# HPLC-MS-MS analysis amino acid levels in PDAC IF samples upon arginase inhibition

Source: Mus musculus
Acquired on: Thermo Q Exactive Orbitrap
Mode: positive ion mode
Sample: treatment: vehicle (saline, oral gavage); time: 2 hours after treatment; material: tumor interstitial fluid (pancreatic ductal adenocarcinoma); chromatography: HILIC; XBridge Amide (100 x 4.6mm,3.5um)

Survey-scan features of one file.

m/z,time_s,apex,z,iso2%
291.647,248,1.2e5,-,-
490.321,248,1.2e5,-,-
460.750,248,1.1e5,-,-
422.324,248,1.0e5,-,-
485.181,248,1.0e5,-,-
386.290,248,9.5e4,-,-
402.269,248,9.2e4,-,-
335.221,248,9.0e4,-,-
268.131,248,8.2e4,-,-
303.647,248,7.4e4,-,-
209.201,248,7.0e4,-,-
374.326,248,6.4e4,-,-
464.336,248,5.7e4,-,-
223.154,248,5.0e4,-,-
60.081,248,4.9e4,-,-
213.123,248,3.9e4,-,-
206.077,250,3.9e5,1,14
183.061,250,3.3e5,1,13
279.647,250,2.3e5,2,-
484.206,250,2.0e5,-,-
288.160,250,1.5e5,-,-
163.133,250,1.3e5,-,-
489.162,250,1.3e5,-,-
379.172,250,1.2e5,-,-
489.313,250,1.0e5,-,-
176.113,250,1.0e5,-,-
423.273,250,9.4e4,-,-
224.088,250,9.0e4,-,-
302.176,250,8.1e4,-,-
391.777,250,7.9e4,-,-
306.238,250,7.7e4,-,-
156.072,250,7.2e4,-,-
174.131,250,6.9e4,-,-
457.282,250,6.8e4,-,-
156.984,250,5.1e4,-,-
337.144,250,4.9e4,-,-
202.994,250,3.6e4,-,-
240.065,251,3.6e5,-,-
122.084,251,3.2e5,-,-
339.017,251,3.0e5,1,-
185.021,251,2.9e5,-,-
158.012,251,2.5e5,-,-
218.033,251,1.9e5,-,-
139.018,251,1.8e5,-,-
262.201,251,1.7e5,-,-
225.072,251,1.6e5,-,-
354.941,251,1.4e5,-,-
104.107,251,1.3e5,-,-
98.975,251,1.2e5,-,-
182.026,251,1.1e5,-,-
184.045,251,8.6e4,-,-
263.031,251,6.9e4,-,-
240.028,251,6.4e4,-,-
124.024,251,6.1e4,-,-
75.057,251,6.1e4,-,-
91.052,251,5.7e4,-,-
112.112,251,5.6e4,-,-
297.991,253,2.7e5,1,-
211.273,253,1.4e5,-,-
288.300,253,1.1e5,-,-
122.964,253,1.0e5,-,-
338.966,253,7.8e4,-,-
260.044,253,6.6e4,-,-
161.993,253,5.6e4,-,-
254.961,253,5.1e4,-,-
280.954,253,5.0e4,-,-
395.967,253,4.7e4,-,-
147.162,253,3.6e4,-,-
199.001,254,7.3e5,1,38
196.952,254,4.6e5,-,-
294.929,254,4.3e5,1,-
129.138,254,2.9e5,-,-
262.982,254,2.4e5,-,-
180.978,254,2.2e5,-,-
166.051,254,1.5e5,-,-
102.055,254,1.3e5,-,-
198.010,254,1.2e5,-,-
213.934,254,1.1e5,-,-
323.040,254,9.9e4,-,-
245.233,254,8.7e4,-,-
436.943,254,8.0e4,-,-
226.047,254,7.5e4,-,-
379.994,254,7.5e4,-,-
84.081,254,5.5e4,-,-
270.885,254,5.4e4,-,-
215.931,254,5.3e4,-,-
75.057,254,5.2e4,-,-
154.215,254,5.1e4,-,-
238.987,254,4.8e4,-,-
158.996,254,4.5e4,-,-
420.969,254,4.4e4,-,-
216.028,254,4.3e4,-,-
256.973,254,3.5e4,-,-
439.169,254,3.5e4,-,-
278.955,256,6.3e5,-,-
218.943,256,5.5e5,1,15
199.999,256,3.1e5,-,-
218.982,256,2.8e5,-,-
288.228,256,2.0e5,-,-
167.048,256,1.8e5,-,-
376.932,256,1.6e5,-,-
75.076,256,1.2e5,-,-
203.008,256,1.1e5,-,-
215.223,256,8.6e4,-,-
83.058,256,6.9e4,-,-
197.960,256,6.7e4,-,-
254.911,256,6.1e4,-,-
206.027,256,6.1e4,-,-
214.963,256,5.7e4,-,-
102.091,256,5.0e4,-,-
392.906,256,5.0e4,-,-
180.044,256,4.3e4,-,-
261.110,256,4.2e4,-,-
146.019,257,2.3e5,-,-
170.129,257,1.5e5,-,-
186.995,257,1.4e5,-,-
300.946,257,7.4e4,-,-
284.972,257,5.2e4,-,-
289.141,257,4.8e4,-,-
236.915,257,4.8e4,-,-
286.212,257,4.1e4,-,-
202.969,258,3.4e5,-,-
360.958,258,1.4e5,-,-
296.927,258,9.0e4,-,-
61.029,258,8.1e4,-,-
158.165,258,6.8e4,-,-
230.916,258,4.6e4,-,-
241.025,258,3.7e4,-,-
188.175,258,3.5e4,-,-
74.060,260,3.8e5,-,-
234.917,260,2.2e5,-,-
273.228,260,7.7e4,-,-
229.084,260,5.0e4,-,-
91.058,260,4.5e4,-,-
212.201,260,3.2e4,-,-
215.125,261,2.7e5,1,-
117.113,263,1.9e5,-,-
153.090,263,1.8e5,-,-
184.181,263,1.3e5,-,-
104.992,264,7.9e5,-,-
217.084,264,1.7e5,-,-
184.003,264,1.6e5,-,-
201.109,264,1.5e5,-,-
335.146,264,1.4e5,-,-
358.243,264,9.0e4,-,-
192.231,264,7.2e4,-,-
273.167,264,6.8e4,-,-
316.920,264,6.2e4,-,-
240.953,264,6.2e4,-,-
196.154,264,6.0e4,-,-
94.062,264,5.3e4,-,-
245.136,264,5.1e4,-,-
363.198,264,3.7e4,-,-
75.044,266,8.5e4,-,-
60.064,268,6.1e4,-,-
113.107,270,1.1e5,-,-
291.120,273,1.7e5,-,-
247.094,273,4.6e4,-,-
291.084,273,4.4e4,-,-
209.138,273,4.3e4,-,-
175.034,273,3.3e4,-,-
230.115,274,7.6e5,1,8
290.127,274,1.3e5,-,-
248.170,274,1.2e5,-,-
314.217,274,1.0e5,-,-
191.008,274,8.5e4,-,-
206.982,274,7.2e4,-,-
193.156,274,6.7e4,-,-
301.223,274,6.7e4,-,-
193.157,274,6.5e4,-,-
485.164,274,6.5e4,-,-
259.151,274,6.2e4,-,-
203.183,274,4.6e4,-,-
158.081,274,4.1e4,-,-
259.213,274,3.9e4,-,-
342.274,274,3.5e4,-,-
174.149,276,5.1e5,1,-
203.068,276,5.1e4,-,-
193.159,276,4.4e4,-,-
194.117,276,3.4e4,-,-
497.235,277,2.4e5,1,-
437.235,277,8.2e4,-,-
385.254,277,4.4e4,-,-
409.183,279,8.3e5,1,6
388.253,279,7.0e5,1,-
453.209,279,5.8e5,1,-
432.280,279,4.7e5,1,-
476.306,279,3.1e5,1,-
349.183,279,3.0e5,1,-
283.175,279,2.5e5,-,-
279.102,279,2.3e5,-,-
209.201,279,2.0e5,-,-
393.209,279,1.5e5,-,-
341.227,279,1.3e5,-,-
233.201,279,9.2e4,-,-
155.087,279,5.4e4,-,-
327.201,279,5.2e4,-,-
481.261,279,5.1e4,-,-
279.110,279,4.5e4,-,-
302.288,279,3.8e4,-,-
191.128,279,3.7e4,-,-
141.066,279,3.6e4,-,-
297.202,283,3.6e5,-,-
328.259,283,2.5e5,-,-
301.284,283,2.2e5,-,-
270.206,283,1.2e5,-,-
321.111,283,3.5e4,-,-
257.935,283,3.3e4,-,-
213.159,283,3.2e4,-,-
253.133,283,3.2e4,-,-
148.993,286,5.5e4,-,-
225.029,287,2.3e5,-,-
158.154,287,1.4e5,-,-
218.108,287,1.1e5,-,-
325.843,287,9.2e4,-,-
253.175,287,8.8e4,-,-
190.144,287,7.8e4,-,-
208.918,287,7.4e4,-,-
298.205,287,4.3e4,-,-
192.144,287,4.2e4,-,-
329.262,287,4.1e4,-,-
354.235,287,4.0e4,-,-
309.869,287,3.8e4,-,-
125.939,287,3.5e4,-,-
179.128,289,9.4e4,-,-
192.176,289,3.9e4,-,-
467.180,290,3.8e5,1,-
114.091,290,2.6e5,-,-
275.146,290,9.1e4,-,-
270.191,290,9.0e4,-,-
319.172,290,7.0e4,-,-
484.206,290,6.0e4,-,-
253.164,290,5.7e4,-,-
302.243,290,5.7e4,-,-
489.162,290,5.5e4,-,-
180.109,290,4.2e4,-,-
192.139,290,3.4e4,-,-
186.112,290,3.3e4,-,-
475.325,292,6.2e5,1,3
398.312,292,4.0e5,1,-
362.241,292,2.4e5,1,-
491.299,292,1.8e5,1,-
353.231,292,1.7e5,-,-
208.154,292,6.8e4,-,-
250.201,292,5.7e4,-,-
194.166,292,5.4e4,-,-
132.065,292,3.4e4,-,-
453.343,293,3.7e5,1,-
192.151,293,2.4e5,-,-
341.262,293,4.8e4,-,-
192.257,293,3.8e4,-,-
192.152,294,1.9e5,-,-
138.091,294,6.3e4,-,-
287.235,294,4.8e4,-,-
105.066,297,3.2e4,-,-
236.166,299,3.7e4,-,-
357.285,299,3.7e4,-,-
286.231,300,6.3e5,-,-
340.259,300,2.6e5,-,-
189.052,300,2.5e5,-,-
470.369,300,6.1e4,-,-
173.078,303,1.6e5,-,-
280.096,305,4.3e4,-,-
242.864,306,5.2e4,-,-
89.071,306,3.5e4,-,-
286.248,311,1.0e5,-,-
127.123,311,5.7e4,-,-
436.196,311,3.4e4,-,-
124.087,312,4.6e5,-,-
224.892,312,1.7e5,-,-
341.817,312,5.4e4,-,-
419.169,312,5.2e4,-,-
438.378,312,5.1e4,-,-
444.331,312,4.4e4,-,-
86.024,312,3.4e4,-,-
123.941,314,5.2e5,-,-
240.866,314,2.4e5,-,-
141.913,314,2.2e5,-,-
298.824,314,1.1e5,-,-
107.967,314,9.3e4,-,-
314.798,314,8.9e4,-,-
372.757,314,6.0e4,-,-
300.822,314,5.8e4,-,-
282.850,314,5.8e4,-,-
121.974,314,5.3e4,-,-
184.060,314,4.7e4,-,-
374.754,314,4.7e4,-,-
316.796,314,4.4e4,-,-
394.352,314,4.3e4,-,-
356.783,314,3.9e4,-,-
399.775,314,3.6e4,-,-
183.896,314,3.5e4,-,-
226.180,314,3.5e4,-,-
193.002,314,3.5e4,-,-
81.047,314,3.5e4,-,-
447.346,314,3.4e4,-,-
488.357,314,3.4e4,-,-
197.873,315,2.1e5,-,-
80.948,315,2.0e5,-,-
271.806,315,1.1e5,-,-
181.899,315,9.3e4,-,-
199.870,315,8.7e4,-,-
102.034,315,7.3e4,-,-
82.945,315,6.0e4,-,-
164.967,315,5.4e4,-,-
349.162,315,5.1e4,-,-
213.847,316,2.3e5,-,-
215.844,316,1.3e5,-,-
273.228,316,1.2e5,-,-
287.779,316,1.2e5,-,-
212.938,316,5.2e4,-,-
134.167,316,3.4e4,-,-
265.131,318,5.3e5,-,-
74.096,318,3.8e5,-,-
98.919,318,2.7e5,-,-
207.124,318,2.0e5,-,-
146.980,318,1.8e5,-,-
186.828,318,1.7e5,-,-
188.825,318,1.6e5,-,-
170.854,318,1.6e5,-,-
116.891,318,1.4e5,-,-
246.784,318,1.4e5,-,-
172.097,318,1.4e5,-,-
198.010,318,1.3e5,-,-
244.787,318,1.3e5,-,-
248.185,318,1.2e5,-,-
262.758,318,1.2e5,-,-
172.851,318,1.2e5,-,-
96.044,318,1.0e5,-,-
245.115,318,1.0e5,-,-
116.107,318,9.3e4,-,-
260.760,318,9.1e4,-,-
215.175,318,8.9e4,-,-
166.097,318,7.9e4,-,-
165.113,318,7.7e4,-,-
194.855,318,7.3e4,-,-
230.140,318,6.8e4,-,-
328.232,318,6.3e4,-,-
139.123,318,6.2e4,-,-
230.916,318,6.2e4,-,-
137.948,318,6.2e4,-,-
393.188,318,6.0e4,-,-
266.151,318,5.6e4,-,-
110.060,318,5.3e4,-,-
229.141,318,5.2e4,-,-
181.170,318,5.0e4,-,-
188.957,318,5.0e4,-,-
156.984,318,4.7e4,-,-
482.404,318,4.5e4,-,-
190.957,318,3.8e4,-,-
125.107,318,3.8e4,-,-
465.261,318,3.7e4,-,-
138.128,318,3.7e4,-,-
452.394,318,3.6e4,-,-
200.007,318,3.2e4,-,-
350.326,318,3.2e4,-,-
123.051,318,3.2e4,-,-
81.988,319,6.2e5,-,-
144.982,319,5.4e5,-,-
372.347,319,3.7e5,-,-
374.362,319,3.6e5,-,-
356.352,319,1.1e5,-,-
372.259,319,8.6e4,-,-
330.336,321,2.6e5,-,-
460.310,321,1.4e5,-,-
141.102,321,1.0e5,-,-
416.284,321,9.5e4,-,-
326.377,322,7.6e5,1,-
478.321,322,6.3e5,1,-
431.239,322,5.8e5,-,-
299.161,322,4.1e5,-,-
96.802,322,3.2e5,-,-
358.242,322,2.1e5,-,-
446.294,322,2.0e5,-,-
402.268,322,2.0e5,-,-
314.217,322,1.8e5,-,-
89.059,322,1.6e5,-,-
387.491,322,1.6e5,-,-
243.099,322,1.5e5,-,-
246.152,322,1.5e5,-,-
490.321,322,1.4e5,-,-
343.188,322,1.2e5,-,-
156.138,322,1.2e5,-,-
270.191,322,1.1e5,-,-
316.320,322,1.1e5,-,-
477.418,322,1.1e5,-,-
423.198,322,8.8e4,-,-
412.321,322,7.7e4,-,-
66.034,322,6.4e4,-,-
386.290,322,6.3e4,-,-
243.170,322,6.1e4,-,-
296.169,322,3.7e4,-,-
298.346,324,8.7e5,1,-
270.315,324,8.1e5,1,-
430.389,324,6.1e5,1,-
371.326,324,5.2e5,1,-
174.149,324,5.1e5,-,-
200.237,324,5.0e5,-,-
214.253,324,5.0e5,1,-
314.341,324,3.9e5,1,-
